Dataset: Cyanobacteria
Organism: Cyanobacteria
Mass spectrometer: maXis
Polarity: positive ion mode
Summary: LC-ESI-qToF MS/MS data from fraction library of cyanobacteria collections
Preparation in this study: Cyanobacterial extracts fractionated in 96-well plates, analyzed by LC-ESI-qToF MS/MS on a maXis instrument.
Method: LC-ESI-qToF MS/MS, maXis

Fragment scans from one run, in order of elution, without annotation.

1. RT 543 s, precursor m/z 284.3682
282.775 (58), 265.241 (75), 262.913 (62), 241.128 (90), 205.077 (63), 177.163 (100), 155.175 (73), 135.004 (63)

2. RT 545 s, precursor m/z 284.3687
262.068 (98), 244.066 (88), 230.858 (70), 228.274 (78), 164.094 (78), 163.147 (70), 156.890 (100), 154.965 (78), 140.002 (74), 116.110 (90)

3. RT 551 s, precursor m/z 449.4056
447.288 (18), 447.152 (7), 433.287 (11), 432.277 (13), 431.275 (43), 382.306 (10), 381.299 (18), 281.249 (12), 264.933 (7), 243.937 (12), 240.238 (16), 239.236 (67), 226.947 (13), 211.063 (7), 195.028 (12), 194.052 (11), 193.048 (100), 169.054 (8), 153.017 (14), 138.136 (9), 135.043 (8), 109.101 (7)

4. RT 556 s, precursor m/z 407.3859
405.254 (6), 363.195 (5), 240.239 (7), 239.233 (11), 215.057 (6), 169.049 (8), 154.022 (7), 153.018 (100), 151.036 (13), 122.068 (5), 95.083 (6)

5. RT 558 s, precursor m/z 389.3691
387.257 (45), 387.205 (36), 387.119 (58), 386.301 (53), 371.257 (42), 356.312 (49), 319.059 (47), 281.251 (54), 280.127 (46), 271.181 (42), 249.166 (46), 241.069 (42), 235.874 (61), 231.279 (43), 231.079 (47), 205.048 (64), 199.058 (58), 192.051 (51), 179.042 (70), 172.115 (51), 153.014 (100), 133.085 (64)

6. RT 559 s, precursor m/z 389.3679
387.240 (56), 344.202 (100), 323.861 (84), 250.937 (78), 233.074 (88), 223.068 (98), 219.063 (70), 192.041 (86), 153.024 (82), 149.024 (90), 137.016 (80)

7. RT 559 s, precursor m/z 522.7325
520.598 (59), 519.432 (62), 504.427 (59), 499.225 (71), 496.215 (69), 481.205 (71), 463.199 (66), 456.832 (59), 455.294 (67), 455.251 (79), 445.236 (62), 435.266 (66), 324.263 (62), 320.850 (57), 319.212 (64), 303.062 (100), 284.957 (72), 270.318 (75), 267.983 (69), 252.933 (66), 224.956 (57), 171.004 (66)

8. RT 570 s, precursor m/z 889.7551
875.505 (18), 870.531 (20), 868.553 (21), 851.530 (22), 847.546 (42), 846.538 (62), 845.528 (100), 827.314 (19), 802.346 (20), 663.433 (20), 463.260 (36), 424.899 (21), 419.243 (40), 398.284 (18), 391.908 (19), 374.883 (20), 326.073 (25), 264.932 (19), 263.138 (18), 247.206 (20), 242.923 (20), 226.952 (28)

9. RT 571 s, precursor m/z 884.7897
869.539 (16), 868.526 (15), 867.533 (18), 845.522 (100), 466.532 (14), 457.847 (13), 442.263 (17), 430.906 (15), 429.258 (12), 419.250 (15), 407.265 (15), 384.269 (13), 379.259 (21), 364.937 (15), 321.191 (15), 296.994 (17), 230.126 (15), 226.956 (24), 223.087 (13), 161.017 (14), 159.108 (13), 153.053 (20)

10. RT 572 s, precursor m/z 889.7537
847.535 (28), 846.533 (97), 845.534 (100), 831.825 (29), 825.593 (24), 801.538 (25), 590.319 (26), 567.892 (26), 499.895 (28), 498.931 (28), 469.247 (24), 466.541 (24), 463.243 (32), 449.258 (35), 419.251 (38), 379.269 (26), 322.197 (25), 267.985 (30), 265.967 (26), 244.066 (25), 226.950 (59), 160.124 (24)

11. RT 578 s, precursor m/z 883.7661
880.604 (8), 879.545 (8), 475.100 (20), 474.100 (13), 473.100 (100), 472.105 (35), 471.937 (8), 471.103 (53), 466.538 (13), 426.275 (11), 415.284 (8), 397.329 (9), 356.259 (8), 355.227 (9), 326.056 (8), 288.030 (12), 286.036 (11), 273.221 (13), 226.952 (11), 172.115 (25), 153.056 (17), 116.053 (9)

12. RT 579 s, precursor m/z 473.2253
471.250 (7), 471.105 (100), 470.767 (8), 470.365 (4), 470.067 (4), 441.771 (5), 435.802 (5), 395.202 (6), 351.204 (5), 296.029 (4), 288.031 (6), 286.036 (10), 270.976 (6), 244.978 (5), 173.118 (11), 172.114 (50), 155.143 (5), 141.089 (4), 135.009 (5), 128.141 (4), 116.052 (15), 105.995 (4)

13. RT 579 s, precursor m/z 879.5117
877.525 (7), 821.278 (4), 475.098 (14), 474.105 (18), 473.103 (52), 472.105 (23), 471.105 (100), 459.276 (4), 457.263 (5), 439.260 (6), 427.299 (5), 426.278 (4), 362.928 (4), 288.034 (4), 286.035 (10), 270.027 (4), 268.031 (4), 172.113 (13), 158.960 (4), 153.058 (5), 128.144 (4), 116.054 (4)

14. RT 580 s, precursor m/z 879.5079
877.512 (5), 556.071 (4), 475.098 (14), 474.103 (27), 473.100 (89), 472.109 (37), 471.103 (100), 467.539 (5), 457.259 (8), 390.280 (4), 370.141 (4), 362.921 (4), 343.102 (4), 338.962 (4), 294.934 (4), 270.981 (4), 265.963 (5), 226.948 (4), 172.111 (9), 158.969 (5), 128.141 (4), 116.054 (4)

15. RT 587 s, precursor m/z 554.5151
552.355 (100), 552.306 (24), 552.236 (24), 551.886 (24), 551.825 (36), 551.622 (45), 471.336 (23), 385.167 (35), 371.233 (24), 362.923 (35), 354.174 (23), 346.869 (26), 342.362 (29), 311.295 (28), 280.894 (23), 232.126 (32), 226.950 (31), 215.034 (32), 193.081 (28), 188.101 (29), 135.113 (24), 133.085 (23)

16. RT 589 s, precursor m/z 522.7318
520.573 (94), 520.266 (65), 519.349 (65), 508.999 (52), 504.310 (56), 496.259 (62), 485.274 (75), 455.314 (61), 431.773 (54), 423.720 (68), 388.837 (62), 359.772 (68), 271.312 (58), 270.317 (100), 252.873 (59), 251.066 (52), 226.956 (61), 210.113 (77), 203.901 (52), 199.125 (58), 184.884 (65), 128.953 (83)

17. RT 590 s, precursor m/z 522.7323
520.339 (31), 520.302 (32), 503.319 (28), 465.823 (32), 465.518 (29), 458.163 (27), 456.832 (26), 456.274 (30), 437.286 (27), 418.888 (29), 392.749 (27), 388.858 (29), 385.163 (32), 384.929 (50), 342.348 (32), 299.115 (26), 283.179 (40), 270.311 (100), 238.251 (28), 188.106 (50), 185.225 (35), 177.109 (27)

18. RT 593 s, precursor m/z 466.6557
466.662 (45), 464.301 (53), 464.244 (41), 463.788 (96), 463.270 (100), 439.995 (48), 435.245 (52), 433.727 (46), 419.288 (46), 399.171 (77), 395.154 (43), 382.162 (53), 351.319 (47), 329.227 (33), 265.961 (53), 242.289 (26), 226.944 (76), 167.039 (63), 123.013 (53), 116.048 (39)

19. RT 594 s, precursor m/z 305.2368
303.140 (45), 303.106 (100), 259.129 (88), 244.135 (89), 180.987 (77), 101.059 (68), 63.903 (91)

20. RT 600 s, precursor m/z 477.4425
475.329 (90), 475.291 (43), 475.261 (52), 475.097 (79), 474.821 (54), 474.312 (50), 461.392 (49), 441.773 (56), 441.280 (38), 414.189 (38), 394.370 (64), 377.202 (42), 365.197 (100), 363.862 (51), 351.206 (54), 342.262 (40), 335.234 (46), 318.920 (39), 270.976 (45), 171.103 (36), 153.052 (41), 129.990 (46)

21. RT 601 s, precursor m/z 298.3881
287.012 (79), 275.127 (81), 261.070 (72), 258.280 (81), 257.245 (84), 252.882 (63), 245.192 (77), 235.055 (89), 234.969 (100), 232.081 (65), 229.095 (75), 226.947 (75), 219.097 (68), 187.994 (74), 184.885 (61), 174.017 (68), 119.085 (70)

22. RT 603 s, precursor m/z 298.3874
289.160 (56), 283.170 (51), 279.139 (61), 243.212 (63), 240.032 (69), 232.976 (54), 232.093 (79), 227.958 (60), 195.973 (53), 184.886 (53), 181.152 (57), 158.960 (100), 110.098 (61)

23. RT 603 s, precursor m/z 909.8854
907.630 (40), 855.504 (46), 815.391 (73), 702.870 (51), 634.866 (79), 554.294 (40), 523.606 (44), 506.842 (44), 498.899 (41), 493.549 (41), 482.206 (39), 396.896 (45), 384.043 (40), 383.150 (42), 362.925 (55), 358.165 (43), 319.119 (41), 282.985 (42), 243.963 (43), 226.952 (100), 199.153 (39), 174.937 (46)

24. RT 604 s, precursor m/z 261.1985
259.280 (51), 259.167 (70), 259.113 (100), 259.078 (53), 222.182 (53), 216.073 (64), 126.062 (55)

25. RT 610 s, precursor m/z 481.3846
479.314 (62), 478.317 (100), 470.771 (66), 464.197 (48), 444.296 (53), 442.295 (51), 441.314 (84), 435.038 (56), 418.151 (52), 411.283 (52), 400.253 (51), 378.348 (48), 348.676 (48), 239.121 (71), 226.965 (64), 218.120 (69), 208.944 (53), 195.094 (64), 186.087 (62), 158.963 (70), 112.044 (62)

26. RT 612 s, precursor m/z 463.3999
461.392 (63), 461.262 (58), 461.194 (52), 460.312 (78), 460.239 (66), 394.311 (54), 393.209 (65), 282.346 (66), 242.288 (97), 226.950 (66), 223.974 (69), 223.061 (58), 185.084 (100), 147.147 (71)

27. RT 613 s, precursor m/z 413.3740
413.368 (19), 411.474 (59), 411.242 (27), 411.198 (24), 410.766 (23), 410.463 (73), 391.023 (22), 378.317 (27), 371.166 (15), 349.178 (43), 345.147 (25), 301.138 (100), 297.228 (20), 245.061 (27), 231.081 (22), 189.013 (18), 171.007 (22), 144.997 (27)

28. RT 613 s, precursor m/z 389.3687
387.208 (6), 387.172 (5), 387.102 (6), 371.222 (6), 354.660 (5), 252.872 (7), 221.130 (6), 206.058 (6), 205.047 (8), 203.208 (6), 194.200 (7), 193.050 (6), 192.070 (7), 192.040 (6), 182.895 (5), 168.048 (7), 167.033 (8), 150.025 (11), 149.022 (100), 141.172 (9), 119.070 (7), 113.123 (5)

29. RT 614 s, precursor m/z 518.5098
516.451 (16), 515.316 (18), 498.935 (25), 474.319 (53), 473.316 (100), 453.197 (19), 451.367 (17), 447.897 (21), 414.266 (26), 413.263 (16), 363.294 (18), 361.237 (24), 361.187 (55), 347.143 (20), 337.263 (16), 335.118 (19), 312.004 (17), 305.127 (26), 283.259 (16), 273.098 (18), 199.175 (24), 129.983 (18)

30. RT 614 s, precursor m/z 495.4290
493.551 (11), 492.031 (12), 466.313 (11), 463.807 (14), 462.475 (11), 452.800 (11), 452.271 (12), 440.041 (12), 437.244 (14), 414.269 (11), 413.267 (15), 362.924 (20), 305.133 (11), 270.316 (24), 243.283 (12), 227.956 (11), 226.950 (100), 193.120 (11), 177.121 (12), 163.152 (12), 158.961 (18), 155.017 (11)

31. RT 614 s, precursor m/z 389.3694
389.367 (14), 387.202 (10), 387.087 (9), 371.224 (8), 360.146 (11), 303.148 (14), 279.159 (10), 276.999 (8), 261.154 (9), 253.009 (9), 205.044 (23), 193.044 (21), 192.039 (29), 179.029 (11), 167.034 (42), 150.025 (39), 149.022 (100), 121.026 (9)

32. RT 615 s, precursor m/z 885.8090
816.487 (7), 651.907 (8), 620.858 (8), 598.860 (7), 511.904 (12), 496.584 (8), 496.298 (13), 495.568 (19), 494.566 (100), 492.541 (7), 491.431 (8), 466.534 (7), 413.264 (31), 407.920 (7), 362.930 (11), 327.221 (9), 301.150 (7), 271.994 (9), 270.979 (10), 252.870 (8), 226.951 (19), 107.969 (9)

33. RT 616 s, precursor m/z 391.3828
389.337 (10), 389.269 (100), 389.219 (6), 389.181 (5), 389.125 (7), 345.280 (5), 333.318 (5), 279.155 (14), 275.132 (8), 205.051 (6), 195.119 (6), 193.045 (5), 192.041 (15), 167.030 (17), 150.025 (11), 149.023 (59), 110.108 (8), 109.107 (5), 100.046 (6)

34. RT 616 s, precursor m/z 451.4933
449.276 (14), 434.477 (13), 419.250 (22), 414.272 (43), 413.264 (100), 411.246 (24), 407.109 (12), 391.287 (13), 381.295 (13), 323.216 (12), 296.895 (14), 210.113 (13)

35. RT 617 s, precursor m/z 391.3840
389.264 (100), 389.179 (16), 389.144 (8), 355.178 (10), 344.803 (9), 344.286 (9), 333.201 (8), 320.859 (9), 280.160 (9), 279.157 (39), 275.890 (8), 272.105 (8), 255.945 (10), 252.882 (10), 249.907 (8), 240.094 (13), 239.810 (10), 236.980 (8), 195.125 (9), 158.965 (8), 150.028 (8), 149.024 (16)

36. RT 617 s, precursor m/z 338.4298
322.314 (30), 321.314 (100), 303.304 (62), 262.280 (13), 254.248 (18), 223.248 (13), 200.117 (12), 199.188 (16), 198.184 (16), 197.203 (16), 195.180 (13), 183.851 (17), 170.152 (13), 156.137 (13), 153.124 (19), 151.144 (22), 135.114 (20), 121.095 (12), 111.109 (12), 111.078 (12), 105.030 (14), 97.063 (12)

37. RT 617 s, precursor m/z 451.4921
449.254 (38), 448.287 (27), 436.254 (41), 422.221 (38), 413.274 (52), 409.956 (54), 395.209 (43), 392.277 (41), 391.281 (100), 385.228 (37), 385.170 (41), 384.971 (44), 382.306 (55), 355.155 (76), 299.180 (41), 225.134 (47), 209.030 (38), 190.090 (54), 67.066 (38)

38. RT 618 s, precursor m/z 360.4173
358.143 (33), 324.352 (31), 295.235 (57), 295.092 (36), 226.948 (100), 158.966 (70)

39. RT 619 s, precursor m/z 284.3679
282.275 (61), 267.159 (82), 251.918 (73), 219.984 (71), 215.072 (100), 172.972 (69), 140.990 (80), 130.995 (75), 78.976 (71)

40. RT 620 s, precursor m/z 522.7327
520.581 (90), 520.271 (55), 504.320 (50), 488.340 (68), 479.537 (66), 464.000 (57), 457.290 (54), 453.169 (100), 451.400 (56), 451.028 (52), 381.284 (54), 348.145 (54), 320.863 (49), 282.196 (65), 232.894 (59), 226.951 (49), 209.192 (52), 189.082 (54), 187.082 (69), 184.881 (49), 177.108 (52), 136.003 (50)

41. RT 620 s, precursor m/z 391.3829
389.350 (66), 389.266 (100), 389.179 (85), 389.110 (54), 330.835 (93), 323.168 (62), 241.060 (66), 226.957 (49), 184.979 (62), 150.028 (58), 63.045 (68)

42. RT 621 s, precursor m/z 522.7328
520.581 (76), 520.332 (51), 489.276 (41), 488.322 (47), 452.263 (60), 413.271 (44), 390.784 (62), 388.835 (42), 386.043 (48), 381.288 (40), 371.023 (49), 348.186 (49), 320.861 (100), 271.319 (40), 270.313 (77), 264.011 (52), 254.277 (56), 226.951 (57), 192.142 (69), 184.893 (56), 159.973 (46)

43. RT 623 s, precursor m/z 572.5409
570.313 (68), 569.314 (100), 547.327 (30), 533.010 (31), 512.366 (70), 507.295 (33), 477.512 (29), 460.259 (77), 447.392 (30), 426.304 (27), 401.252 (48), 400.247 (48), 371.080 (31), 363.924 (28), 348.140 (29), 288.119 (46), 249.140 (45), 248.128 (46), 226.949 (84), 202.123 (42), 174.127 (32), 119.085 (29)

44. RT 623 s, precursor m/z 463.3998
461.291 (71), 457.814 (55), 449.309 (62), 443.880 (38), 428.229 (49), 395.213 (57), 393.202 (52), 354.091 (42), 342.414 (58), 339.159 (60), 337.933 (39), 328.926 (50), 243.174 (54), 242.291 (84), 226.945 (69), 222.113 (100), 194.117 (47), 169.120 (39), 158.961 (42), 149.026 (44), 131.086 (49), 125.094 (42)

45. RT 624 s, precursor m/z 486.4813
484.374 (69), 484.298 (75), 483.260 (90), 447.249 (67), 444.304 (71), 421.238 (71), 419.345 (94), 375.237 (94), 358.136 (71), 319.130 (67), 319.091 (92), 262.096 (63), 230.108 (67), 226.952 (88), 217.072 (100), 216.917 (71), 205.062 (81)

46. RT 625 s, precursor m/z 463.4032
461.257 (69), 460.257 (69), 452.288 (71), 438.964 (100), 415.195 (76), 397.218 (71), 395.261 (95), 395.174 (67), 393.203 (76), 389.718 (100), 349.185 (85), 317.079 (71), 286.110 (72), 242.285 (76), 231.049 (69), 230.109 (67), 226.955 (72), 200.954 (81), 195.030 (88), 166.114 (76), 158.972 (83), 129.991 (72)

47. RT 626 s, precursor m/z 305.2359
280.774 (65), 213.252 (100), 212.254 (63), 171.145 (70)

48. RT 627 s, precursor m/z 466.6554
464.268 (47), 463.780 (41), 433.247 (38), 427.281 (100), 350.927 (38), 334.805 (36), 327.268 (39), 301.135 (34), 261.122 (33), 259.921 (47), 243.970 (39), 232.982 (47), 226.951 (40), 222.115 (33), 215.267 (38), 214.252 (33), 178.998 (44), 172.114 (43), 133.977 (34), 121.022 (43), 116.054 (44), 104.050 (49)

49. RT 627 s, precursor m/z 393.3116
391.319 (35), 391.289 (46), 391.102 (38), 390.190 (34), 325.076 (38), 219.132 (35), 163.089 (32), 149.022 (100), 120.987 (43), 115.075 (48)

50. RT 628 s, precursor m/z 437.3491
435.336 (98), 435.243 (93), 435.207 (68), 435.174 (63), 434.293 (100), 388.842 (68), 377.195 (62), 360.323 (60), 354.200 (70), 327.963 (75), 184.891 (87), 150.028 (82), 149.021 (70)

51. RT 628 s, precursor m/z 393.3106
391.272 (51), 391.155 (33), 390.266 (38), 368.814 (49), 355.185 (43), 349.869 (49), 313.130 (60), 254.022 (48), 226.947 (51), 213.036 (58), 189.079 (46), 159.966 (69), 158.960 (100), 149.047 (60), 149.026 (85)

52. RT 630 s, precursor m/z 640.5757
638.875 (74), 638.243 (77), 637.442 (80), 619.381 (72), 618.360 (79), 617.863 (100), 617.386 (79), 617.346 (74), 523.165 (70), 513.291 (70), 413.319 (69), 365.189 (85), 336.121 (69), 311.297 (69), 304.858 (70), 283.262 (72), 257.159 (79), 243.116 (77), 234.016 (84), 199.094 (77), 170.118 (79), 130.158 (69)

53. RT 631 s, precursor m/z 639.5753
637.880 (58), 637.396 (66), 637.357 (46), 619.355 (60), 618.866 (49), 617.893 (55), 617.852 (47), 617.354 (77), 608.874 (48), 606.402 (59), 569.313 (100), 497.159 (46), 463.798 (66), 430.910 (54), 418.864 (54), 375.208 (53), 362.917 (46), 311.292 (97), 311.197 (49), 294.952 (53), 242.927 (47), 226.943 (52)

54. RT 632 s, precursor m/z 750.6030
747.854 (3), 714.392 (4), 712.383 (16), 711.379 (61), 710.803 (3), 710.496 (4), 710.382 (39), 709.560 (3), 709.485 (5), 709.380 (100), 709.263 (3), 699.847 (3), 697.354 (3), 696.362 (3), 695.345 (6), 694.335 (3), 693.349 (5), 687.360 (3), 684.420 (4), 250.171 (3), 226.951 (6), 158.961 (3)

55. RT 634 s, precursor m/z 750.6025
748.969 (3), 747.850 (4), 746.874 (3), 714.406 (3), 713.388 (6), 712.381 (33), 711.382 (66), 710.383 (54), 709.473 (4), 709.380 (100), 695.357 (4), 694.354 (3), 693.349 (5), 637.314 (2), 498.892 (2), 478.322 (2), 388.852 (2), 362.921 (4), 345.237 (2), 265.958 (4), 226.947 (7), 158.961 (5)

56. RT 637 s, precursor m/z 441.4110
439.297 (67), 439.265 (77), 438.231 (100), 435.203 (47), 421.360 (51), 404.804 (56), 376.257 (61), 372.234 (43), 371.157 (48), 366.270 (45), 355.411 (64), 353.238 (54), 315.156 (86), 306.887 (46), 301.138 (52), 284.070 (42), 265.960 (40), 252.873 (39), 243.122 (68), 238.048 (42), 175.008 (55), 158.963 (46)

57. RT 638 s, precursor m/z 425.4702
423.888 (48), 423.335 (100), 423.229 (71), 403.232 (52), 398.332 (47), 392.240 (71), 386.187 (56), 385.228 (68), 385.183 (49), 340.193 (63), 315.154 (65), 301.052 (49), 270.981 (68), 232.976 (55), 219.106 (57), 195.135 (71), 189.096 (64), 184.886 (51), 179.926 (59), 153.056 (67), 135.122 (72), 129.988 (47)

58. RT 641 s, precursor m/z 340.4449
338.339 (74), 326.181 (88), 325.168 (100), 319.214 (91), 301.217 (84), 293.176 (88), 270.980 (72), 228.228 (68), 204.956 (86), 186.891 (68)

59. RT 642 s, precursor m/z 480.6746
478.281 (5), 477.481 (4), 449.241 (5), 444.811 (4), 443.322 (4), 443.293 (6), 442.296 (22), 442.208 (4), 441.388 (4), 441.295 (100), 437.235 (5), 411.234 (4), 399.206 (4), 355.215 (4), 301.815 (4), 294.937 (4), 289.685 (5), 282.312 (4), 256.292 (5), 241.282 (4), 226.951 (8), 158.968 (4)

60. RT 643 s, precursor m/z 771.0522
737.525 (11), 704.534 (8), 703.452 (9), 702.863 (13), 634.005 (9), 566.885 (30), 498.898 (20), 486.905 (8), 439.309 (8), 432.909 (12), 430.920 (21), 430.801 (8), 417.898 (9), 401.926 (8), 362.928 (19), 356.202 (8), 294.934 (11), 281.063 (10), 226.995 (10), 226.949 (100), 162.939 (8), 158.962 (20)
